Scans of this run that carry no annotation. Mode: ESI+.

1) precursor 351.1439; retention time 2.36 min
Product m/z:
159.041 165.079 167.067 227.116 239.102 254.090 255.099 283.100 315.123 316.133 333.123 333.147 349.185 351.148
int:
173 197 252 175 409 240 255 999 922 203 344 434 813 905

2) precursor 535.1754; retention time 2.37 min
Product m/z:
182.033 195.171 231.109 234.160 251.127 287.130 312.062 337.067 337.107 338.114 365.137 388.165 439.252 535.172
int:
76 67 68 67 116 65 61 64 333 79 88 68 64 999

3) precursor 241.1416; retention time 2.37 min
Product m/z:
107.089 111.077 114.056 155.074 165.094 176.072 183.069 201.179 203.063 205.078 207.143 223.125 223.138 233.084
int:
688 514 582 679 562 504 950 630 718 562 999 601 698 611

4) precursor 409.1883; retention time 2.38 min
Product m/z:
93.069 161.072 163.067 189.080 201.099 209.084 216.022 217.024 249.056 251.090 311.036 329.103 339.228 409.191
int:
159 153 175 206 161 242 228 186 167 159 153 150 164 999

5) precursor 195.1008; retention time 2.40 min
Product m/z:
107.067 110.103 135.084 149.102 162.051 177.058 191.040 195.099
int:
176 214 179 129 246 349 79 999

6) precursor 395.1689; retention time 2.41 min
Product m/z:
207.098 209.079 210.083 211.098 393.208
int:
65 999 87 57 501

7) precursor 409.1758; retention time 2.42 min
Product m/z:
163.091 188.146 193.055 209.049 209.080 221.080 223.055 223.095 225.117 233.072 234.062 236.076 237.103 407.192
int:
354 481 333 338 935 365 344 724 439 359 576 423 333 999

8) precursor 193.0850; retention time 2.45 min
Product m/z:
81.070 101.059 122.101 147.030 151.036 153.056 175.053 176.120 177.136
int:
197 592 790 555 494 506 629 999 518

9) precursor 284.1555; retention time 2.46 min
Product m/z:
95.082 99.040 105.038 113.137 119.088 151.042 247.208 247.252 249.246 265.140 265.258 266.211 267.161 284.158
int:
99 122 110 97 100 122 103 94 113 528 147 110 294 999

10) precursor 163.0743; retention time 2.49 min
Product m/z:
105.029 163.076
int:
311 999

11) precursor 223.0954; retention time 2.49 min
Product m/z:
93.068 99.046 107.056 129.054 141.085 153.055 165.035 167.056 171.094 195.092 205.125 207.091
int:
733 721 658 999 670 835 329 430 556 354 835 341

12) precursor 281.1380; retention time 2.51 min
Product m/z:
88.055 95.057 107.085 139.107 176.050 183.106 204.049 205.044 223.057 251.075 253.253 265.142 265.244 281.139
int:
34 36 39 42 38 34 40 39 41 41 45 144 59 999

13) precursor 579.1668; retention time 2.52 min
Product m/z:
167.066 258.049 265.120 267.156 277.102 281.101 283.159 323.136 324.149 337.103 339.128 365.143 366.137 579.165
int:
94 82 230 328 78 102 121 92 89 389 130 169 97 999

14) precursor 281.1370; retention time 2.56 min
Product m/z:
95.090 111.118 129.059 129.089 153.133 167.139 177.164 245.226 247.131 265.106 265.140 265.253 279.125 281.134
int:
105 46 47 57 58 63 49 110 66 67 111 100 64 999

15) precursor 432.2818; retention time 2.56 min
Product m/z:
89.062 131.073 133.083 177.111 178.119 207.140 221.144 225.115 233.069 283.173 415.244 416.256 417.265 432.282
int:
276 65 181 153 71 54 91 75 63 90 999 358 81 710

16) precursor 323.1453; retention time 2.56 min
Product m/z:
109.069 115.073 121.106 139.021 150.095 181.066 205.108 219.078 265.111 281.125 305.100 305.161 321.140 323.148
int:
111 83 132 111 92 90 116 109 90 104 85 219 203 999

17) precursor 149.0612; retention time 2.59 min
Product m/z:
105.033 140.999 149.059
int:
119 40 999

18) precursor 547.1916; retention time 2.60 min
Product m/z:
231.069 233.082 235.054 265.055 267.161 271.116 305.142 337.043 337.104 338.103 365.139 366.154
int:
42 148 78 40 41 46 46 79 999 169 90 45

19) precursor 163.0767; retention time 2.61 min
Product m/z:
98.975 105.035 127.098
int:
999 589 852

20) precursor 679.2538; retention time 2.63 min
Product m/z:
337.100 338.087 338.114 339.139 365.042 365.079 365.137 366.142 367.145 368.159 381.187 503.201 507.156 556.115
int:
572 107 149 49 99 139 999 273 91 45 72 47 51 44

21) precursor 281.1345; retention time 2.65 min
Product m/z:
97.097 115.073 135.120 196.108 197.061 205.210 231.049 249.067 263.088 263.133 265.110 265.145 279.124 281.133
int:
57 87 53 70 63 61 62 106 63 115 73 309 92 999

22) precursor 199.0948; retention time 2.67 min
Product m/z:
123.037 129.055 134.098 147.084 160.991 163.154 164.075 170.112 176.973 181.088 182.095 183.110 183.146 199.094
int:
65 66 66 71 56 96 62 73 71 192 145 85 55 999

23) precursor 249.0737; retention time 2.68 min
Product m/z:
129.071 157.027 161.096 170.060 173.057 175.106 187.075 203.073 204.073 205.083 217.085 219.098 231.104 236.062
int:
424 512 647 383 409 455 740 740 657 523 999 621 497 393

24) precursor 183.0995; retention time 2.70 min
Product m/z:
93.069 121.103 123.048 123.114 136.075 137.042 137.084 153.051 159.965 165.094 165.127 167.065 167.109 183.099
int:
71 49 118 40 59 24 42 10 58 102 30 32 109 999

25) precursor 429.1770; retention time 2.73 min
Product m/z:
95.088 107.034 133.052 175.032 179.060 201.097 207.102 221.126 233.085 233.123 234.122 249.112 251.131 252.131
int:
153 139 221 128 139 128 173 140 340 261 146 158 999 356

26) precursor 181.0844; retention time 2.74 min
Product m/z:
105.064 109.106 110.032 127.075 135.084 137.060 155.057 155.083 157.980 170.839 181.084
int:
163 186 98 150 104 96 173 119 124 122 999

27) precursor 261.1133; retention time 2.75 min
Product m/z:
98.978 105.061 141.045 141.089 143.085 151.042 161.063 181.045 217.078 219.195 227.125 229.097 245.130 261.110
int:
52 54 43 79 62 42 52 49 52 63 59 46 59 999

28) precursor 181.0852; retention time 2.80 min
Product m/z:
95.028 99.047 107.090 131.973 154.092 165.095 181.082
int:
193 237 329 229 317 269 999

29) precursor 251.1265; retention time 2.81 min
Product m/z:
133.103 139.042 147.041 149.072 165.082 178.122 209.082 221.124 233.213 234.033 234.112 235.096 249.083 251.126
int:
31 36 35 33 30 34 37 38 35 34 66 30 29 999

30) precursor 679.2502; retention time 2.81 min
Product m/z:
337.030 337.105 338.112 339.119 365.136 366.139 367.108 367.156
int:
54 484 166 51 999 262 58 48

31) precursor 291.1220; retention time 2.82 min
Product m/z:
93.069 181.020 181.048 215.108 237.147 247.084 257.132 265.061 265.148 273.085 273.136 283.036 289.201 291.120
int:
165 148 143 233 208 178 155 165 153 215 163 160 135 999

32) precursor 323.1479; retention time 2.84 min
Product m/z:
127.079 139.044 139.107 197.007 213.163 222.974 287.115 305.100 306.126 307.191 321.099 321.130 321.174 323.149
int:
110 127 118 93 118 108 91 104 104 142 129 135 260 999

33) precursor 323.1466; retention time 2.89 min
Product m/z:
159.094 161.089 179.031 180.980 228.171 231.093 255.012 258.029 301.075 307.148 321.138 321.157 321.236 323.142
int:
90 88 105 104 108 99 85 92 127 98 166 204 88 999

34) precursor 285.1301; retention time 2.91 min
Product m/z:
99.047 152.895 153.130 163.152 168.086 191.076 207.098 231.092 247.044 248.230 249.157 265.150 269.135 283.157
int:
436 429 483 483 483 483 476 577 449 563 584 657 510 999

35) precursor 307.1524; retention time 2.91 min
Product m/z:
93.022 103.033 147.045 161.091 172.077 181.024 194.074 215.135 275.085 289.134 289.197 291.133 291.150 307.155
int:
135 120 153 149 158 129 117 117 149 207 133 212 167 999

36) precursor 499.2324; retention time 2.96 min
Product m/z:
181.048 182.057 185.117 261.110 267.129 267.155 268.147 273.048 337.029 337.106 338.107 402.152 497.141 497.236
int:
287 86 94 62 116 124 52 53 62 999 110 49 46 49

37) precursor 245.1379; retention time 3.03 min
Product m/z:
84.093 97.098 99.068 109.104 171.103 173.032 185.115 185.149 189.117 192.096 198.187 207.147 227.092 229.151
int:
286 272 253 244 366 253 258 267 999 244 549 220 230 310

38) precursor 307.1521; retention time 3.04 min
Product m/z:
141.095 163.076 181.078 185.099 209.118 215.024 224.074 273.163 288.252 289.138 289.179 290.126 305.140 307.151
int:
21 19 21 20 19 17 23 22 20 62 22 23 62 999

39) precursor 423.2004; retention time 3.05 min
Product m/z:
163.079 167.070 168.074 175.081 180.988 219.092 237.047 261.108 265.090 355.159 356.168 387.184 405.196 423.203
int:
182 999 118 168 124 128 104 178 108 117 117 186 264 332

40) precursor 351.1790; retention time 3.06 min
Product m/z:
89.061 133.086 167.071 177.110 178.119 183.093 185.121 214.092 221.123 233.085 310.092 333.183 349.159 351.182
int:
155 157 143 124 109 166 158 104 166 169 107 130 330 999

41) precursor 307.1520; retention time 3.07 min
Product m/z:
121.075 151.123 155.111 177.125 181.085 205.004 209.080 231.114 247.003 263.165 286.102 289.138 305.124 307.152
int:
33 36 36 37 35 37 29 32 32 29 36 29 163 999

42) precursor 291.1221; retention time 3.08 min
Product m/z:
99.084 105.025 109.070 123.084 139.042 181.089 185.132 196.096 215.140 231.138 257.150 273.068 275.116 291.120
int:
43 43 35 53 37 49 42 34 45 53 38 55 44 999

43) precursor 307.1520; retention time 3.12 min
Product m/z:
153.018 159.112 201.105 205.026 211.104 223.134 233.131 245.055 264.076 265.122 289.132 290.105 305.144 307.154
int:
22 18 17 17 18 19 15 19 27 16 24 15 100 999

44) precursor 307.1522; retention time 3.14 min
Product m/z:
91.051 163.106 167.070 191.060 195.088 209.081 219.060 243.160 252.158 264.093 265.172 289.148 305.140 307.151
int:
18 15 16 22 17 15 16 18 17 16 18 25 63 999

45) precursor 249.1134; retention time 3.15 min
Product m/z:
95.046 159.082 163.085 167.069 170.131 203.064 203.152 204.066 204.086 216.079 221.070 231.061 231.101 249.110
int:
47 64 56 61 51 64 48 72 50 46 46 50 58 999

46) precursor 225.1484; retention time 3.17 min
Product m/z:
99.043 121.102 150.006 163.111 167.069 169.083 193.156 196.093 207.089 207.133 207.161 208.141 209.150 225.146
int:
123 155 74 65 70 88 68 65 74 494 141 82 78 999

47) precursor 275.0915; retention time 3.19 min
Product m/z:
85.101 107.051 108.047 121.065 137.062 149.044 151.038 169.053 169.096 195.060 219.155 241.128 251.092 256.143
int:
165 999 134 196 113 124 152 201 201 167 116 103 147 173

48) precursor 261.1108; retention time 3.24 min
Product m/z:
165.133 183.115 183.141 184.131 188.904 189.109 225.067 225.139 243.039 243.118 243.154 244.158 245.234 261.114
int:
53 46 140 73 54 43 40 99 42 53 89 43 53 999

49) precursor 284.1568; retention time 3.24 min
Product m/z:
93.065 109.068 109.098 111.117 125.102 129.096 139.117 195.080 199.101 213.192 239.105 239.207 253.101 265.252
int:
999 683 673 852 831 978 683 694 779 926 820 841 862 936

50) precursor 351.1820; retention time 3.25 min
Product m/z:
93.072 95.083 196.106 223.126 225.053 233.090 234.159 243.033 275.139 295.231 299.048 349.166 349.199 351.178
int:
82 59 73 63 69 60 83 60 70 84 77 355 239 999

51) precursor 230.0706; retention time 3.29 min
Product m/z:
105.035 106.039 149.061 150.064 160.988 161.990 179.003 197.013 207.057 211.104 212.101 215.022 225.068 230.070
int:
999 185 204 367 65 53 215 245 133 74 146 518 78 277

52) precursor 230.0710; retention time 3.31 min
Product m/z:
105.008 105.034 106.039 145.014 150.029 150.063 163.032 179.009 190.125 193.113 197.013 212.104 215.020 230.071
int:
286 999 311 244 242 248 181 142 146 169 156 277 644 755

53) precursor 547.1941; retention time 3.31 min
Product m/z:
233.079 337.036 337.105 338.058 338.110
int:
211 54 999 48 240

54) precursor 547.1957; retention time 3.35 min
Product m/z:
233.078 337.106 338.108
int:
123 999 196

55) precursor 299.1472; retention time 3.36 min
Product m/z:
98.970 105.033 162.073 193.154 219.120 241.144 247.079 257.247 281.130 283.118 283.146 297.150 297.174 299.149
int:
87 118 93 90 123 95 104 135 119 91 144 123 146 999

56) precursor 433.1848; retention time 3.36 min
Product m/z:
143.109 159.114 180.080 209.081 223.090 223.129 224.143 225.086 231.102 233.038 233.079 234.088 375.084 413.184
int:
54 53 52 128 109 75 49 49 78 102 999 171 48 49

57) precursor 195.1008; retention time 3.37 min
Product m/z:
101.054 133.012 137.126 139.073 160.064 163.046 170.948 177.127 178.109 179.109 195.098
int:
67 84 87 89 70 74 67 195 84 53 999

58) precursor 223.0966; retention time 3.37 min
Product m/z:
100.994 108.974 125.048 147.079 149.045 165.002 165.091 166.085 181.111 182.114 183.037 206.123 207.138
int:
361 462 310 336 319 210 999 436 185 361 386 436 604

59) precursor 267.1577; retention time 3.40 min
Product m/z:
95.086 105.035 109.104 151.076 187.057 206.134 215.159 221.125 249.118 249.141 250.162 265.092 265.144 267.156
int:
60 66 57 68 67 61 81 62 151 125 54 79 166 999

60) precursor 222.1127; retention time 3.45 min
Product m/z:
99.072 105.032 125.095 135.096 163.071 167.108 191.043 205.105 206.096
int:
999 779 643 948 847 796 914 830 864

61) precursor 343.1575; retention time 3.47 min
Product m/z:
105.034 163.078 164.080 181.041 343.156
int:
200 999 141 48 97

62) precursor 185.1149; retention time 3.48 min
Product m/z:
93.069 101.035 121.072 143.100 153.045 154.057 156.078 156.149 163.109 166.123 167.097 179.995 181.109 185.111
int:
151 106 216 126 174 166 123 91 181 191 264 126 169 999

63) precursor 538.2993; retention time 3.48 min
Product m/z:
177.112 201.112 233.074 233.972 325.120 329.109 331.170 337.105 338.109 357.132 365.182 418.105 535.290 535.798
int:
361 315 497 308 346 315 327 999 737 327 365 300 365 380

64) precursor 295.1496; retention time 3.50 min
Product m/z:
95.089 143.107 163.079 163.110 197.006 201.119 237.171 237.227 257.184 275.167 279.152 279.247 293.188 295.153
int:
119 79 82 115 74 79 82 84 70 78 68 74 92 999

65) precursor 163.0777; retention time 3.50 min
Product m/z:
83.088 89.060 101.097 105.035 109.067 111.023 135.050 140.021
int:
340 270 280 999 330 130 270 240

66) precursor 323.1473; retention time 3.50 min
Product m/z:
96.092 129.050 145.043 223.092 223.135 245.117 261.069 277.092 307.152 307.189 317.103 321.058 321.161 323.144
int:
279 261 250 253 322 257 261 525 362 467 330 246 626 999

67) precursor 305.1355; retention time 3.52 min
Product m/z:
116.078 121.063 145.094 183.106 215.012 255.060 260.083 261.158 267.173 279.042 285.136 289.121 303.226 305.135
int:
38 49 42 38 46 39 47 44 70 45 38 46 117 999

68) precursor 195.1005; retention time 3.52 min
Product m/z:
82.926 114.051 119.090 127.071 173.051 177.124 177.165 190.052 195.098
int:
33 74 105 103 103 52 81 33 999

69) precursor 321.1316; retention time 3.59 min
Product m/z:
96.998 109.080 123.047 135.050 175.096 205.048 215.017 217.114 223.083 233.050 271.109 308.139 319.177 321.130
int:
32 42 39 30 32 35 46 40 36 33 46 41 33 999

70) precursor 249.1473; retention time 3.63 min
Product m/z:
99.047 132.968 139.037 154.020 160.052 187.146 203.133 207.055 207.083 209.085 220.109 231.129 247.019 249.144
int:
44 27 42 32 37 41 31 33 38 29 30 61 32 999

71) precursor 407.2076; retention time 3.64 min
Product m/z:
89.061 207.100 210.061 251.094 251.126 273.174 339.228 355.158 371.254 387.250 391.254 405.167 405.211 407.206
int:
68 106 84 73 145 80 95 69 69 67 95 180 151 999

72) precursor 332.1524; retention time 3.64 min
Product m/z:
149.060 150.058 167.064 189.110 202.110 215.028 233.036 259.152 277.133 289.086 293.100 295.157 305.091 313.172
int:
999 54 66 82 68 62 59 77 61 68 59 103 54 164

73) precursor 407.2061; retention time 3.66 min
Product m/z:
95.087 166.093 167.077 209.081 237.089 251.128 257.045 389.244 391.206 391.239 405.158 405.193 405.243 407.205
int:
82 81 71 71 87 178 89 136 127 107 272 280 90 999

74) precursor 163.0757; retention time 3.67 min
Product m/z:
88.889 105.026 107.072 119.064 130.848 131.004 148.055 163.079
int:
53 485 118 222 36 146 157 999

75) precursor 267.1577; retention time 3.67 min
Product m/z:
141.050 155.067 161.065 164.081 177.015 190.076 193.075 214.975 222.125 222.144 231.159 249.140 251.157 267.155
int:
52 56 56 77 61 55 62 59 59 69 55 122 52 999

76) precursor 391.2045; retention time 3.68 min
Product m/z:
111.040 169.123 181.118 205.093 227.095 227.124 233.075 233.123 251.131 361.134 372.225 373.189 389.198 389.252
int:
48 64 46 48 70 52 80 47 95 70 48 117 234 999

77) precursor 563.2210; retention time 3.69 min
Product m/z:
227.118 245.159 249.110 249.144 250.112 271.091 293.138 337.000 337.102 338.109 365.081
int:
43 45 305 57 71 47 40 50 999 298 43

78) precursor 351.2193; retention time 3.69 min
Product m/z:
165.094 167.074 175.117 193.096 207.098 212.068 239.147 249.108 260.149 289.082 333.160 333.214 349.168 349.207
int:
142 149 149 149 208 147 154 174 165 190 154 242 721 999

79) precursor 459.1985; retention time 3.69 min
Product m/z:
133.086 177.115 205.127 227.070 233.081 234.080 235.085 237.096 249.109 249.145 250.107 251.123 289.155 457.202
int:
111 68 75 64 999 100 67 100 510 143 137 106 64 120

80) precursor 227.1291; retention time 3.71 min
Product m/z:
105.026 107.955 123.080 124.126 133.104 149.056 163.106 167.078 169.121 170.124 189.095 191.148 221.012 225.130
int:
801 779 725 736 604 999 824 966 604 571 615 714 856 659

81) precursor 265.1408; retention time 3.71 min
Product m/z:
83.019 137.101 141.095 155.107 191.093 191.124 215.004 219.098 223.092 231.176 247.228 249.116 249.149 265.138
int:
62 75 52 53 102 43 68 61 70 62 51 46 65 999

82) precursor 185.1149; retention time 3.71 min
Product m/z:
91.058 109.105 125.093 149.136 150.102 163.117 166.094 168.113 181.013 181.128 181.185 185.114
int:
54 77 102 80 131 234 75 103 18 219 23 999

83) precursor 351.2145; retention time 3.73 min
Product m/z:
105.034 139.077 181.025 181.088 211.120 212.097 235.104 253.164 267.060 275.126 288.078 291.148 333.183 349.160
int:
79 64 86 105 81 65 73 73 69 108 69 70 85 999

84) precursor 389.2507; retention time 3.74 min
Product m/z:
165.083 167.074 199.148 217.046 217.083 233.084 235.096 307.094 319.104 331.107 337.105 387.139 387.180 387.235
int:
88 198 94 211 999 156 78 102 99 85 151 152 153 260

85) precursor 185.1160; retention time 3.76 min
Product m/z:
127.090 137.015 161.993 163.001 163.112 167.078 169.080 170.056 180.018 181.131 185.114
int:
157 52 197 133 338 97 197 153 153 197 999

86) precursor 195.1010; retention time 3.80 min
Product m/z:
131.075 159.113 165.046
int:
315 592 999

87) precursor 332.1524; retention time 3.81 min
Product m/z:
95.047 121.062 143.057 149.060 175.078 179.075 183.074 183.102 183.133 289.000 297.233 299.091 303.056 303.124
int:
109 116 99 999 206 176 137 105 244 92 111 197 105 138

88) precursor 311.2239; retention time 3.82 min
Product m/z:
107.093 109.095 127.082 155.106 175.149 181.123 193.150 211.164 257.183 275.183 293.221 294.218 295.189 309.162
int:
251 249 205 218 373 172 626 999 449 185 378 259 335 188

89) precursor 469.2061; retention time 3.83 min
Product m/z:
227.086 229.109 242.106 252.131 261.115 304.985 307.138 328.184 351.172 461.139 467.229 467.268 467.300 469.205
int:
223 133 135 155 306 147 149 139 185 127 509 398 310 999

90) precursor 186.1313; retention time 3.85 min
Product m/z:
99.063 105.034 113.064 145.084 145.111 146.104 163.102 163.118 167.106 169.078 181.122 186.131
int:
64 371 177 269 822 312 570 999 467 322 183 397

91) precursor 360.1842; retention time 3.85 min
Product m/z:
97.043 109.106 113.095 163.079 164.071 179.113 191.112 208.093 230.097 254.138 279.106 323.199 325.208 327.218
int:
180 152 183 999 212 160 154 154 209 154 180 165 241 152

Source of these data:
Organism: Homo sapiens
Instrument: maXis
Preparation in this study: Swabs extracted with 80% methanol containing sulfamethazine, sonicated, incubated, lyophilised; reverse-phase C18 LC-MS/MS on a maXis II QTOF, positive electrospray.
Material: skin swab
Method: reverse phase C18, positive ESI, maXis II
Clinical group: deceased
Treatment: decomposition of donor body outdoors
Extract: 80% methanol
Data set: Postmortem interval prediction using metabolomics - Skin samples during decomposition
